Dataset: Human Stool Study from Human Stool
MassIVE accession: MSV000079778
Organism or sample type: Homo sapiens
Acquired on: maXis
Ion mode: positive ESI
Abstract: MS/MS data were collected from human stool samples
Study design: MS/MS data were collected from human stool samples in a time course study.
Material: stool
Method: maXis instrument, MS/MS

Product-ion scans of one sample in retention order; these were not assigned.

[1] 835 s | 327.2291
Tall (over 50%): m/z 327.2300
Medium (15 to 50%): m/z 167.0911,233.9010,235.1323,261.8910,325.2160
Short (up to 15%): m/z 111.0896,157.1010,158.0932,159.1055,192.8769,225.0860,228.8971,230.8512,234.9647,235.8910,238.8809,244.8907,257.2743,262.1917,269.0856,279.2388

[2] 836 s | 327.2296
Tall (over 50%): m/z 327.2283
Medium (15 to 50%): m/z 192.8719,210.8827,220.8722,233.9017
Short (up to 15%): m/z 96.0901,112.0721,116.0823,117.9610,126.9696,137.0955,171.1206,173.1365,202.8699,215.8885,218.8755,230.8644,230.8839,238.8770,245.8961,251.0503,325.2102

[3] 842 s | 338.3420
Tall (over 50%): m/z 338.3432
Short (up to 15%): m/z 50.9195,86.0206,92.0937,109.0966,133.1001,149.0768,154.1157,166.1495,172.1261,172.9930,184.1829,187.1248,189.1581,201.1639,212.9521,225.0504,245.2020,254.2894,256.2622,303.3793,330.3567

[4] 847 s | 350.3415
Tall (over 50%): m/z 350.3405
Medium (15 to 50%): m/z 305.2427
Short (up to 15%): m/z 101.0772,104.0605,108.0789,117.0784,138.0938,152.1063,158.1043,163.0131,170.9936,201.1696,213.1646,219.1202,267.2189,269.2262,287.1972,293.1974,305.1469,310.3644,335.8931,348.2451

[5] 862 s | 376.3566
Tall (over 50%): m/z 376.3547
Short (up to 15%): m/z 77.0515,111.1147,112.0766,119.0924,121.1041,138.0585,138.1332,141.1137,164.9958,165.1153,168.1384,198.1275,201.1213,211.1234,252.2423,289.1537,310.1047,321.2823,324.3538,333.1874,374.2558

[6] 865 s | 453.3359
Tall (over 50%): m/z 187.0376
Short (up to 15%): m/z 103.0572,109.0650,129.1139,156.0863,187.1161,188.0442,189.0522,205.0506,205.0791,217.1298,233.1981,241.1539,247.2389,350.2996,393.7939,410.3903,411.2525,414.3890,450.2954,451.5321,453.3293

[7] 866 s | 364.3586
Tall (over 50%): m/z 364.3585
Short (up to 15%): m/z 91.0551,98.0614,151.1151,159.1132,166.1317,167.9934,177.1089,186.1250,194.1527,198.9766,203.1338,253.0549,254.9049,269.2230,314.1228,318.1979,319.2377,321.1940,325.1139,327.2273,362.3455

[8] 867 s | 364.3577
Tall (over 50%): m/z 364.3566
Short (up to 15%): m/z 98.0625,98.9581,109.1063,124.0772,144.9795,165.1161,168.0897,170.1551,173.1343,180.0546,187.1242,188.1534,198.0999,200.1531,239.0533,240.0552,293.2484,317.2199,319.1878,362.2603,362.3463

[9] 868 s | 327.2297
Tall (over 50%): m/z 327.2299
Medium (15 to 50%): m/z 115.9712,222.8698,240.8729,325.2137
Short (up to 15%): m/z 99.9691,116.9773,143.0806,145.1063,154.8717,169.1065,186.2182,192.8722,219.8798,221.8680,233.8965,238.8688,239.1730,239.8850,246.9356,261.9100,277.2164

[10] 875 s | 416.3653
Tall (over 50%): m/z 151.0762
Medium (15 to 50%): m/z 150.0683,152.0816,177.0930,191.1068,416.3656
Short (up to 15%): m/z 107.0486,115.1208,121.0648,122.0720,123.0786,135.0820,145.1118,150.0991,159.1155,176.0897,181.0882,192.1079,205.1246,206.1289,233.1614,371.2436

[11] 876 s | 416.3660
Tall (over 50%): m/z 151.0760
Medium (15 to 50%): m/z 150.0684,152.0810,191.1068,416.3649
Short (up to 15%): m/z 111.0449,122.0724,123.0817,135.0788,137.0614,163.0764,164.0836,165.0905,173.0987,177.0914,192.1070,205.1225,373.3125

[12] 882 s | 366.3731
Tall (over 50%): m/z 187.1221
Medium (15 to 50%): m/z 186.1125,200.1259,354.3025,366.3712
Short (up to 15%): m/z 132.0894,149.1008,165.1209,166.1621,171.0921,174.1156,175.1212,183.1838,199.1244,213.1334,215.0489,215.1830,246.2642,249.1831,257.2263,261.1946,325.2028

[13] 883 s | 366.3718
Tall (over 50%): m/z 187.1225
Medium (15 to 50%): m/z 366.3667
Short (up to 15%): m/z 154.0195,159.0980,173.1054,174.1150,183.1823,186.1152,200.1313,201.1372,213.1499,227.1563,252.1511,264.1265,280.2662,285.2315,322.1741,324.3542,327.1920,327.2244,327.2520,354.2975

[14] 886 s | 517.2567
Tall (over 50%): m/z 517.2590
Medium (15 to 50%): m/z 461.2655,515.3753
Short (up to 15%): m/z 110.1074,123.1187,125.0983,152.0796,168.1415,190.9588,201.0233,237.8964,273.1283,378.3211,417.2852,427.2475,446.2515,455.2869,488.2043,488.2436,497.3930,514.2870,514.5214

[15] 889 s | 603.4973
Tall (over 50%): m/z 321.2386,603.4971
Medium (15 to 50%): m/z 322.2430
Short (up to 15%): m/z 133.0623,228.9406,229.1963,245.2238,247.1638,282.1931,320.2291,321.0300,321.3007,324.2755,331.0652,331.2678,348.2413,364.0595,423.3320,444.3338,509.3529,585.5341,601.5255

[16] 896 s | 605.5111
Tall (over 50%): m/z 323.2564,605.5101
Medium (15 to 50%): m/z 321.2389,603.4993
Short (up to 15%): m/z 207.1936,311.0509,319.1521,322.2379,323.0739,323.3240,323.7284,323.8639,323.9176,324.2587,325.2678,367.1493,375.1528,429.3817,430.3625,432.4309,577.3330,603.3890

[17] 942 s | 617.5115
Tall (over 50%): m/z 321.2383,617.5117
Medium (15 to 50%): m/z 165.0880,292.2753
Short (up to 15%): m/z 133.1034,179.1221,233.2554,253.0545,291.2296,301.1810,302.1201,311.1874,319.7026,322.2430,322.2917,323.2451,362.1349,372.2667,375.8304,447.2586,520.5614,523.8865

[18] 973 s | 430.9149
Tall (over 50%): m/z 158.9642,226.9514
Short (up to 15%): m/z 85.9781,90.9775,100.1101,133.0733,153.0882,165.0920,182.8927,207.1016,227.9512,252.8710,276.0589,286.7050,298.0807,319.0736,327.2276,339.3402,344.2978,382.3204,406.9136,429.3985
